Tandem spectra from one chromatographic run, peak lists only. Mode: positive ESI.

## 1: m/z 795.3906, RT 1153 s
m/z               Intensität [%]
===================================
115.075           41
165.063           49
173.068           30
214.080           40
253.116           32
293.102           32
343.120           32
437.114           44
600.230           30
659.350           33
705.345           100
706.352           48
749.341           40
750.337           38

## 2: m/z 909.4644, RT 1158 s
m/z               Intensität [%]
===================================
173.097           72
243.121           72
281.103           76
299.152           93
313.269           72
433.111           75
439.086           74
495.145           100
498.964           73
544.230           94
554.024           85
559.312           91
564.270           74
662.119           94

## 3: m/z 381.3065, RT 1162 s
m/z               Intensität [%]
===================================
105.032           27
166.086           31
179.105           22
233.125           33
234.113           62
263.179           26
264.138           32
279.165           32
291.171           100
311.207           21
321.263           27
336.233           100
337.241           25
338.230           22

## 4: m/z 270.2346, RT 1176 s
m/z               Intensität [%]
===================================
105.033           8
105.098           7
124.121           9
141.110           15
167.120           15
168.101           10
169.104           15
193.133           7
207.148           12
225.162           100
226.147           20
226.254           8
227.139           9
230.135           16

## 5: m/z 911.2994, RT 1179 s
m/z               Intensität [%]
===================================
103.077           7
147.101           9
294.218           6
358.168           7
476.974           6
554.013           100
555.019           13
573.184           6
598.033           7
640.138           7
642.069           7
908.652           7
909.382           7
909.617           9

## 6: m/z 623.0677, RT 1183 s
m/z               Intensität [%]
===================================
289.943           10
291.939           9
331.953           18
351.961           9
393.971           26
395.967           8
413.977           17
415.969           16
455.986           22
475.993           30
477.987           42
540.006           100
541.011           13
558.016           29

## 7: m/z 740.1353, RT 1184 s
m/z               Intensität [%]
===================================
117.091           33
138.087           30
141.049           50
155.068           58
157.122           35
185.082           56
202.083           31
242.139           100
282.919           32
327.126           31
346.230           31
433.059           30
484.169           30
681.261           41

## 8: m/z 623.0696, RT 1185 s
m/z               Intensität [%]
===================================
331.954           12
351.968           8
352.951           6
393.975           27
413.982           16
415.975           8
455.988           24
457.986           9
475.999           22
477.991           41
540.008           100
541.007           12
558.018           40
559.019           6

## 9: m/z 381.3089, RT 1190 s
m/z               Intensität [%]
===================================
126.091           28
178.088           12
189.056           14
225.164           12
234.115           49
236.130           18
263.144           13
279.174           29
291.171           79
292.174           15
335.195           13
336.228           100
337.234           27
379.279           12

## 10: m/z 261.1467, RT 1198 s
m/z               Intensität [%]
===================================
160.096           74
170.124           92
184.095           100
190.124           64
201.109           60
203.126           54
221.165           73
224.133           53
245.044           54
259.096           59
259.196           73

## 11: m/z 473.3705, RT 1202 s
m/z               Intensität [%]
===================================
123.084           24
125.018           21
135.004           24
162.059           22
178.899           19
191.065           27
279.003           22
324.037           23
325.936           21
345.233           20
418.028           20
432.213           21
470.210           20
471.330           100

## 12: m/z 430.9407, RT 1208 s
m/z               Intensität [%]
===================================
137.065           12
150.094           7
158.965           100
162.016           7
168.095           10
226.951           64
267.172           8
295.061           7
318.215           8
371.162           9
428.300           11
429.241           8
429.312           14
429.345           9

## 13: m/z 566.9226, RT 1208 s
m/z               Intensität [%]
===================================
117.096           4
158.962           22
226.952           100
227.953           4
251.027           4
281.292           4
282.280           14
294.941           3
299.302           4
310.312           6
311.302           4
327.336           8
362.925           11
452.261           4

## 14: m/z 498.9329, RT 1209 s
m/z               Intensität [%]
===================================
100.961           6
138.944           5
158.964           100
175.034           11
221.116           5
226.950           60
247.102           6
251.031           7
263.113           9
270.187           5
271.862           6
451.266           8
452.266           8
497.304           6

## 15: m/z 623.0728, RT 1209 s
m/z               Intensität [%]
===================================
158.965           27
204.971           10
216.920           32
226.953           33
289.940           12
393.967           22
413.971           16
455.988           18
475.987           23
477.985           34
540.008           100
558.026           25
620.435           12
621.422           13

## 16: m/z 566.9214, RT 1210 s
m/z               Intensität [%]
===================================
158.963           72
176.981           4
184.980           4
210.034           3
226.952           100
227.954           4
252.052           4
269.127           4
282.277           20
300.981           4
309.325           5
310.316           16
311.315           11
362.924           4

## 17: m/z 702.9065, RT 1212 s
m/z               Intensität [%]
===================================
158.964           27
226.952           100
227.956           7
294.939           6
362.927           13
430.912           5

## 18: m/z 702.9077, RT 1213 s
m/z               Intensität [%]
===================================
158.964           20
226.953           100
362.927           15
430.903           3

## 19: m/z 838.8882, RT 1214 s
m/z               Intensität [%]
===================================
158.961           7
226.952           100
294.938           16
362.926           43
363.923           3
430.914           31
498.899           9
566.891           4

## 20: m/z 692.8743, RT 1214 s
m/z               Intensität [%]
===================================
108.986           4
158.964           25
211.091           4
216.922           54
217.927           4
218.922           12
226.952           100
256.958           4
284.914           5
294.937           7
352.897           22
362.931           7
420.881           7
422.876           7

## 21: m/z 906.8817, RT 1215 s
m/z               Intensität [%]
===================================
158.965           3
216.930           3
226.953           100
294.935           14
362.926           59
363.930           6
430.914           43
431.916           4
498.907           13
566.901           11
634.875           3
702.853           4

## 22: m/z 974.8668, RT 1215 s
m/z               Intensität [%]
===================================
226.952           100
227.955           11
294.946           15
362.928           49
420.881           4
430.915           81
431.929           12
498.903           13
499.910           8
532.477           9
556.862           5
566.885           16
634.874           18
702.849           9

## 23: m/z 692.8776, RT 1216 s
m/z               Intensität [%]
===================================
158.963           26
200.956           6
216.096           4
216.923           39
218.918           13
219.922           4
226.952           100
301.179           4
352.897           21
354.889           7
362.926           6
420.881           13
430.928           4
690.437           5

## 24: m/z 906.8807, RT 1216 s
m/z               Intensität [%]
===================================
158.964           12
226.951           100
294.939           9
354.890           4
362.927           63
363.933           9
430.913           49
431.918           5
498.903           14
566.891           11
634.879           7

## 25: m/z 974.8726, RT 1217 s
m/z               Intensität [%]
===================================
158.964           9
216.924           5
226.953           100
242.922           3
251.038           3
294.936           22
352.897           4
362.925           49
363.929           4
430.914           65
498.902           15
566.887           24
634.885           10
702.859           12

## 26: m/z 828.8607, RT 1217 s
m/z               Intensität [%]
===================================
158.965           19
200.955           7
216.926           31
218.921           13
226.952           100
284.910           6
294.943           7
352.898           22
362.922           16
420.885           29
421.900           7
422.888           10
430.912           24
488.873           14

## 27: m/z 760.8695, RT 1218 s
m/z               Intensität [%]
===================================
158.965           19
200.952           5
216.924           31
218.920           13
226.952           100
294.937           6
352.896           21
354.892           9
362.927           10
377.251           5
420.883           14
430.922           5
488.879           8
490.866           6

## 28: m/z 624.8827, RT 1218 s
m/z               Intensität [%]
===================================
158.966           8
216.921           13
226.953           15
393.973           4
455.992           4
477.988           6
540.004           7
558.019           7
622.029           100
623.031           20

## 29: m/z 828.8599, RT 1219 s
m/z               Intensität [%]
===================================
158.964           13
200.946           9
216.923           38
218.917           18
226.951           100
352.895           28
354.892           13
362.931           24
420.883           33
422.873           8
430.915           24
488.875           10
556.851           7
558.849           8

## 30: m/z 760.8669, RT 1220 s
m/z               Intensität [%]
===================================
158.964           10
216.922           57
218.918           15
226.951           100
227.961           6
228.954           9
251.028           6
282.954           6
294.943           6
352.897           25
354.894           13
362.925           7
420.871           11
556.853           6

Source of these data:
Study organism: Colostethus panamansis
Acquired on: maXis
Medium: R2A broth
Setting: ventral skin
Extract: ethyl acetate
Study: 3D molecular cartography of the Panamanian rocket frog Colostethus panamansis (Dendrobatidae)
